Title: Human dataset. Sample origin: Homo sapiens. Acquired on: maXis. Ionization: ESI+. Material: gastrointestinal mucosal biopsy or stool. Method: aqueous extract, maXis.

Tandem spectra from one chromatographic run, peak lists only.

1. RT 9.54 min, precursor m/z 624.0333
m/e	Relative intensity
622.029	100
558.015	4
540.004	12
477.988	6
475.993	3
393.968	5

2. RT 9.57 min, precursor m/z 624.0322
m/e	Relative intensity
622.029	100
558.014	4
540.004	13
477.987	6
475.991	4
413.974	3
393.969	4

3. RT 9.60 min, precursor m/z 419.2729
m/e	Relative intensity
419.275	100
365.174	5
359.864	6
339.914	5
334.142	5
302.100	5
301.831	5
299.272	7
293.134	18
285.986	5
257.953	5
255.113	5
241.057	5
204.969	5
199.100	5
163.143	9
155.011	8
123.123	5
118.918	5
115.965	5
112.047	5
107.084	5

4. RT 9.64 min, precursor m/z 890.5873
m/e	Relative intensity
468.338	5
467.330	22
466.327	100
449.319	4
448.313	18
423.282	4
392.290	4
314.332	4
313.325	6
313.275	3
312.324	25
295.321	5
294.313	29
155.009	8
142.027	4

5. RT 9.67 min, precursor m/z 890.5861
m/e	Relative intensity
557.198	3
469.226	5
468.334	7
467.330	20
466.327	100
449.320	6
448.313	19
423.284	3
392.291	6
313.328	8
313.274	6
312.324	18
295.316	5
294.315	33
282.140	3
213.085	4
198.050	4
155.009	7
142.026	4
129.102	3
127.053	4
125.132	4

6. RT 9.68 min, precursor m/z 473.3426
m/e	Relative intensity
473.342	100
447.731	6
378.952	5
375.941	8
363.717	5
324.859	6
295.321	8
279.970	5
264.898	8
256.952	6
244.953	7
242.952	7
239.037	7
218.119	6
210.941	8
200.942	7
199.061	5
194.946	6
185.131	5
169.027	8
167.065	6
95.085	5

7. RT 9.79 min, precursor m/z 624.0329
m/e	Relative intensity
622.028	100
558.015	5
540.003	13
477.987	7
475.991	4
393.969	4

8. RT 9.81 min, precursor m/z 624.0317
m/e	Relative intensity
622.029	100
558.015	4
540.004	13
477.987	6
475.991	4

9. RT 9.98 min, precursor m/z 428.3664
m/e	Relative intensity
428.366	100
371.309	8
369.292	27
313.278	7
295.701	8
285.268	8
268.270	16
267.263	14
241.190	7
223.962	8
193.025	8
179.173	8
170.028	8
169.022	23
168.985	8
162.108	7
151.022	7
150.041	7
145.101	8
144.099	17
136.955	7
112.997	22

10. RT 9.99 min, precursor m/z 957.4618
m/e	Relative intensity
957.457	27
937.447	19
675.209	17
617.181	16
616.177	25
599.177	17
509.189	45
508.199	19
507.195	98
505.197	41
492.184	14
491.177	18
489.182	41
488.192	15
487.182	19
351.937	56
340.284	39
339.283	100
333.926	34
295.907	15
260.961	19
169.023	18

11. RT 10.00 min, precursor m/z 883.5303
m/e	Relative intensity
720.730	6
632.269	6
520.795	6
486.170	6
474.261	11
473.255	58
439.215	6
434.259	10
433.264	23
431.248	8
398.234	6
339.285	20
303.134	6
265.249	14
205.100	7
170.024	15
169.022	100
153.125	6
150.819	6
129.101	12
112.998	15
104.048	8

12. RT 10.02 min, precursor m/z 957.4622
m/e	Relative intensity
957.465	20
599.182	16
509.188	26
508.196	16
507.191	100
505.185	17
504.189	15
491.174	18
490.191	12
489.180	41
487.178	13
435.234	12
352.932	15
351.937	43
340.287	24
339.350	12
339.284	74
339.175	12
334.937	20
333.922	25
260.960	20
181.051	12

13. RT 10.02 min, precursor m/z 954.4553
m/e	Relative intensity
937.454	20
936.443	27
672.202	26
616.180	53
599.171	22
507.192	73
505.196	34
504.186	32
489.181	31
487.178	42
486.180	22
473.246	25
449.164	20
351.935	88
340.288	19
339.284	100
339.177	25
336.171	23
333.922	42
313.916	19
242.953	23
169.020	20

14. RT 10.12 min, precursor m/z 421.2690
m/e	Relative intensity
415.861	10
409.843	14
382.989	10
338.205	10
337.208	9
330.174	10
299.288	11
266.214	10
241.159	10
241.091	9
235.943	11
206.994	10
169.024	100
155.010	36
150.138	10
149.136	10
149.022	10
140.992	9
125.000	12
114.010	10
112.998	53
105.033	10

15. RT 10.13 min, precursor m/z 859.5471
m/e	Relative intensity
719.395	8
659.893	8
559.283	9
542.303	6
495.331	7
490.067	7
455.241	7
433.268	16
412.291	6
409.267	15
340.295	18
339.287	59
276.140	6
265.256	7
187.033	6
170.025	9
169.059	6
169.024	100
137.134	6
129.100	10
120.081	7
112.999	22

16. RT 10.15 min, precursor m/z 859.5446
m/e	Relative intensity
559.266	9
541.272	8
491.212	8
489.016	8
453.230	10
434.272	10
433.271	11
411.284	10
409.274	11
400.679	8
340.357	8
340.288	11
339.286	76
285.149	8
276.102	8
252.103	9
247.236	8
187.032	8
169.024	100
141.068	9
129.099	17
112.999	10

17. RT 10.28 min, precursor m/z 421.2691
m/e	Relative intensity
391.961	13
380.216	11
331.841	11
316.824	11
307.246	13
267.071	14
260.196	11
231.213	12
224.051	12
170.030	15
169.026	77
168.964	12
161.011	11
156.013	11
155.976	13
155.008	43
149.129	12
147.099	16
129.908	13
113.000	100
98.985	18
97.064	12

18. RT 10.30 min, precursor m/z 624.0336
m/e	Relative intensity
622.029	100
558.017	4
540.005	14
477.987	6
475.992	4
393.969	4

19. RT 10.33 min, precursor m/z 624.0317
m/e	Relative intensity
622.029	100
558.015	5
540.005	13
477.988	5
475.991	3
393.970	4

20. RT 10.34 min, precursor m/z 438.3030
m/e	Relative intensity
429.201	7
328.291	11
327.287	34
311.982	5
293.971	6
271.271	8
213.055	5
171.977	5
171.030	5
170.026	14
169.024	46
147.978	6
123.117	5
115.003	5
114.005	6
112.999	100
111.114	6
107.082	5
102.056	6
96.087	5
94.994	6
66.951	7

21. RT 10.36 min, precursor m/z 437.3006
m/e	Relative intensity
435.198	5
327.288	18
309.141	4
251.132	3
237.098	4
203.089	3
200.945	3
187.034	8
185.011	3
179.950	3
169.025	70
155.010	6
151.148	4
137.031	3
123.116	8
115.967	3
112.999	100
110.103	3
109.102	3
94.989	4

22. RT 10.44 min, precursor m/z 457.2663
m/e	Relative intensity
457.268	100
439.379	11
365.306	25
363.286	32
342.305	37
341.175	13
327.303	10
320.992	10
307.967	11
290.969	10
283.959	11
260.947	11
220.017	10
198.030	10
191.006	21
189.038	13
181.035	11
170.029	10
169.024	21
127.990	10
112.999	32
110.103	11

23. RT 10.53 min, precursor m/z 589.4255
m/e	Relative intensity
589.427	100
558.005	9
429.222	6
428.119	8
318.931	9
311.866	7
278.098	7
268.975	6
265.148	6
258.973	8
257.044	6
248.944	5
242.953	8
229.933	11
224.983	6
222.046	6
210.929	8
198.949	6
152.054	6
144.084	6
138.965	7
137.050	6

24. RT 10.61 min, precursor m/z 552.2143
m/e	Relative intensity
510.222	15
341.300	19
300.982	14
285.952	67
261.967	16
260.963	16
257.959	16
254.935	18
247.937	49
240.946	17
239.948	19
230.938	18
229.926	100
227.947	46
212.924	49
211.915	56
209.933	15
197.934	14
196.949	26
196.925	17
195.932	14
185.938	26

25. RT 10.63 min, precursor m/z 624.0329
m/e	Relative intensity
624.031	3
622.029	100
558.017	5
540.005	14
477.989	5
413.975	3
393.970	3

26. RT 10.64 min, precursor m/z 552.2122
m/e	Relative intensity
336.179	13
286.954	11
285.951	100
273.955	15
257.957	21
255.941	14
247.939	38
245.954	21
244.950	19
242.952	34
239.949	15
230.935	12
229.926	63
227.945	37
226.931	14
224.944	11
212.924	18
211.914	78
209.937	17
202.935	11
201.930	11
184.926	12

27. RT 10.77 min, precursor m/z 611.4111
m/e	Relative intensity
611.412	100
608.684	7
508.468	6
422.115	7
416.977	6
397.070	6
382.107	7
327.183	8
310.155	7
309.279	7
292.181	6
268.056	6
242.959	6
237.105	7
201.021	7
181.126	6
170.994	6
167.950	9
167.029	6
161.043	8
135.114	6
110.073	6

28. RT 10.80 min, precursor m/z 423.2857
m/e	Relative intensity
357.996	11
338.684	10
278.071	10
271.920	9
247.243	9
245.827	11
245.077	9
237.059	9
199.148	10
199.025	16
194.924	10
175.146	11
169.025	80
157.028	14
155.012	21
140.978	10
140.028	13
139.021	10
137.003	10
118.920	9
112.999	100
98.982	10

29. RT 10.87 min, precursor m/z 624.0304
m/e	Relative intensity
622.027	100
558.013	5
540.003	14
477.985	6
475.991	3
455.984	4
393.969	4

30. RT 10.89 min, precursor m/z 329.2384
m/e	Relative intensity
329.242	96
187.143	37
185.126	30
175.143	46
173.127	44
171.111	36
161.127	55
159.112	58
147.112	54
147.078	39
145.097	100
143.083	41
135.111	33
133.097	91
131.082	60
129.067	38
121.097	57
119.081	51
117.066	30
105.066	60
95.082	34
91.050	31

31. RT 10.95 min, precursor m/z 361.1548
m/e	Relative intensity
211.018	54
205.017	36
200.996	33
194.987	34
191.001	37
188.997	78
185.003	74
184.979	47
182.989	35
179.000	34
172.983	34
170.989	52
169.009	37
166.995	54
164.989	62
157.010	36
154.994	100
150.997	43
148.984	48
142.995	65
140.980	41
130.997	42

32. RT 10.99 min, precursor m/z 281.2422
m/e	Relative intensity
246.224	22
245.223	35
189.158	37
175.144	40
165.123	20
161.130	56
150.024	27
149.130	22
149.021	39
148.117	23
147.113	73
135.114	78
133.097	82
121.097	58
119.083	100
109.098	67
107.083	49
105.068	54
97.098	21
95.084	51
93.068	29
91.052	27

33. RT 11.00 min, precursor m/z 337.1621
m/e	Relative intensity
239.054	34
225.037	35
211.022	51
205.019	36
199.023	47
198.996	59
189.001	72
185.006	78
184.982	71
179.010	49
174.987	100
172.987	45
170.992	93
167.034	69
165.019	41
157.012	35
154.997	47
152.995	41
151.002	44
142.996	40
140.984	42
130.999	54

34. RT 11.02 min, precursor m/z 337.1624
m/e	Relative intensity
226.042	35
199.024	37
198.998	56
189.002	66
187.004	35
185.007	66
179.008	50
176.987	54
174.987	88
172.987	49
170.991	100
169.006	36
167.008	42
165.015	41
164.993	64
157.011	34
154.995	40
153.018	63
148.986	50
142.995	74
140.988	58
130.998	66

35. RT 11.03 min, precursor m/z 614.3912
m/e	Relative intensity
352.163	14
337.164	24
335.160	63
334.155	100
333.140	17
332.137	19
309.110	13
295.094	10
291.096	10
281.076	14
278.090	41
277.083	33
276.076	14
275.069	23
255.063	13
242.060	11
238.062	16
224.048	13
222.033	11
215.037	13
192.019	11
141.967	13

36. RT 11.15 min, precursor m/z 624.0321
m/e	Relative intensity
622.029	100
558.016	4
540.004	13
477.987	5
393.967	3

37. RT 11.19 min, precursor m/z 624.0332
m/e	Relative intensity
622.029	100
558.016	4
540.005	12
477.988	6

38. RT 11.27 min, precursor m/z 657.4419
m/e	Relative intensity
657.443	100
616.168	7
590.450	6
570.397	9
515.184	5
515.071	5
489.237	6
464.073	5
360.166	8
351.222	7
347.893	8
330.176	5
329.175	8
311.158	8
310.196	5
310.063	6
254.085	5
237.058	8
206.166	5
178.004	5
129.101	5
104.052	6

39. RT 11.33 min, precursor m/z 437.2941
m/e	Relative intensity
331.171	3
313.160	6
310.154	3
189.002	4
184.014	3
176.999	5
174.999	6
173.007	4
170.995	3
170.027	5
170.000	4
169.022	100
159.966	3
158.991	4
142.956	4
142.001	3
141.956	13
139.960	3
127.989	4
112.997	85
97.967	7
97.100	3

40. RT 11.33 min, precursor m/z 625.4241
m/e	Relative intensity
623.021	40
622.019	100
558.004	6
540.996	5
539.996	14
477.978	4
475.984	4
455.977	4
413.970	4
393.963	6

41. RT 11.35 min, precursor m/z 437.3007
m/e	Relative intensity
332.182	5
331.176	4
315.163	6
313.164	7
310.156	4
199.001	5
189.003	6
184.017	4
181.051	4
177.006	5
174.987	8
173.011	6
170.031	4
170.004	4
169.025	97
160.987	5
158.994	4
142.006	4
141.957	16
112.999	100
97.966	8
94.987	6

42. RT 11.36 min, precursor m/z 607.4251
m/e	Relative intensity
429.227	25
352.227	33
351.224	92
347.185	58
329.176	62
312.168	25
311.163	97
310.157	100
309.279	42
301.209	30
212.050	23
202.027	35
198.033	21
188.010	43
184.017	39
170.002	55
159.980	41
141.971	43
131.985	37
129.972	33
127.990	54
113.974	31

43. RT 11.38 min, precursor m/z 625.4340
m/e	Relative intensity
623.031	37
622.028	100
558.015	5
541.006	5
540.006	12
477.985	10
475.990	5
455.989	4
393.972	6

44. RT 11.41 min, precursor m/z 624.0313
m/e	Relative intensity
622.029	100
558.016	4
540.004	13
477.987	5
475.994	3
393.969	4

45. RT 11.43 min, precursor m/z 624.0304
m/e	Relative intensity
622.029	100
558.016	4
540.004	16
477.986	6
475.991	3
393.969	4

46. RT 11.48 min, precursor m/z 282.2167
m/e	Relative intensity
282.217	98
236.879	7
224.135	7
220.860	8
212.131	7
211.134	23
210.882	13
210.268	5
210.126	15
190.869	5
189.875	6
188.924	5
169.088	5
150.023	5
135.096	15
134.094	100
122.103	5
111.082	5
106.063	13
97.066	5
81.071	6
54.932	6

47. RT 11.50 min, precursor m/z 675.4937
m/e	Relative intensity
675.492	100
575.972	7
517.589	6
457.261	5
407.211	6
366.163	6
360.906	12
341.301	7
341.231	7
337.171	11
336.166	5
334.154	5
317.211	5
316.164	6
310.148	6
287.265	6
263.914	5
233.146	5
232.048	5
223.020	5
166.086	6
137.983	6

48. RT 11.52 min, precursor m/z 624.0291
m/e	Relative intensity
622.026	100
558.012	5
540.002	13
477.986	5
475.990	3
393.966	3

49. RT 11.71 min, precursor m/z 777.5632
m/e	Relative intensity
777.564	100
648.314	15
577.212	12
464.223	12
455.044	12
452.160	12
450.792	12
434.735	14
426.161	12
387.284	22
384.003	12
355.209	12
351.199	14
315.197	13
307.987	13
268.971	19
184.071	38
168.106	13
144.055	11
141.099	12
129.091	12
110.075	19

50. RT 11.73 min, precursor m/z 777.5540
m/e	Relative intensity
777.558	100
774.627	15
710.354	12
668.787	10
643.386	12
613.332	9
606.503	9
569.836	9
537.330	10
481.245	12
341.038	9
332.201	9
263.253	10
232.971	11
213.081	10
198.094	10
184.067	28
180.097	10
165.090	9
161.094	10
155.899	11
95.081	10

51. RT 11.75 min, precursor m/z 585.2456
m/e	Relative intensity
300.128	25
299.126	100
286.118	11
271.135	6
227.109	3

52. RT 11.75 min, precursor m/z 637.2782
m/e	Relative intensity
637.278	36
583.225	16
582.223	35
581.219	100
526.160	13
525.158	34
469.099	5
429.741	5
412.943	5
394.077	10
393.070	53
370.023	5
338.015	12
337.007	38
334.164	5
295.093	12
239.035	11
236.967	5
228.074	5
189.153	5
147.110	17
146.088	6

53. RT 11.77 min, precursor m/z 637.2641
m/e	Relative intensity
637.266	33
583.212	8
582.207	34
581.206	100
527.150	4
526.151	14
525.145	43
470.091	4
469.085	7
394.063	3
393.061	40
338.008	5
337.001	45
295.090	5
260.974	4
239.030	10
227.031	3
175.005	3
163.003	4
159.067	4
148.109	4
147.107	10

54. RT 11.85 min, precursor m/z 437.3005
m/e	Relative intensity
367.194	11
313.161	9
310.157	11
266.277	13
231.893	8
201.125	8
188.020	10
185.009	10
170.992	10
169.971	8
169.024	100
167.042	8
152.994	7
152.002	8
141.961	18
137.978	8
113.974	12
112.999	60
97.968	10
97.115	9
87.928	8
57.979	9

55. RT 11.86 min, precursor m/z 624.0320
m/e	Relative intensity
622.029	100
558.014	5
540.004	13
477.988	6
475.992	3
393.968	3

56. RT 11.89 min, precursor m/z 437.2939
m/e	Relative intensity
333.167	10
325.819	11
304.813	11
240.103	10
224.069	10
198.033	11
196.963	9
188.009	12
184.011	16
182.074	10
175.145	11
170.035	10
169.999	16
169.020	97
157.017	10
141.972	15
141.955	21
112.997	100
110.968	11
98.967	11
97.969	25
84.023	9

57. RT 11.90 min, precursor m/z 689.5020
m/e	Relative intensity
689.501	100
523.953	5
523.530	5
520.927	5
497.314	5
484.494	6
479.245	5
470.094	5
432.146	5
411.200	5
386.237	7
360.336	5
268.093	4
261.045	5
259.083	5
245.062	4
229.109	5
228.132	5
226.158	5
212.112	5
205.118	5
166.082	5

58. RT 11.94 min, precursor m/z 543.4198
m/e	Relative intensity
543.422	100
505.260	6
492.339	7
476.803	6
420.430	6
409.147	6
399.792	7
329.182	6
302.156	6
267.172	6
251.936	6
235.976	6
210.929	8
186.019	6
184.071	8
178.944	7
178.099	9
174.891	6
161.003	6
144.039	8
138.034	6
117.089	6

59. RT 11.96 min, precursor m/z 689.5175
m/e	Relative intensity
689.519	100
669.351	4
529.303	4
485.815	4
441.530	4
427.726	4
331.260	6
327.281	4
312.299	4
310.945	5
301.235	5
274.148	4
243.087	4
234.115	4
197.118	4
184.068	5
177.123	4
153.113	5
151.151	5
133.085	4
110.070	7
66.998	4

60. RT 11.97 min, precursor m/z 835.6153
m/e	Relative intensity
835.612	100
831.427	6
818.831	7
775.542	6
774.383	6
654.063	6
597.299	6
556.934	6
484.160	6
357.720	6
312.018	6
272.952	6
249.124	6
227.169	6
215.148	6
208.000	9
199.107	6
187.994	6
185.055	6
184.073	39
176.142	6
123.113	6
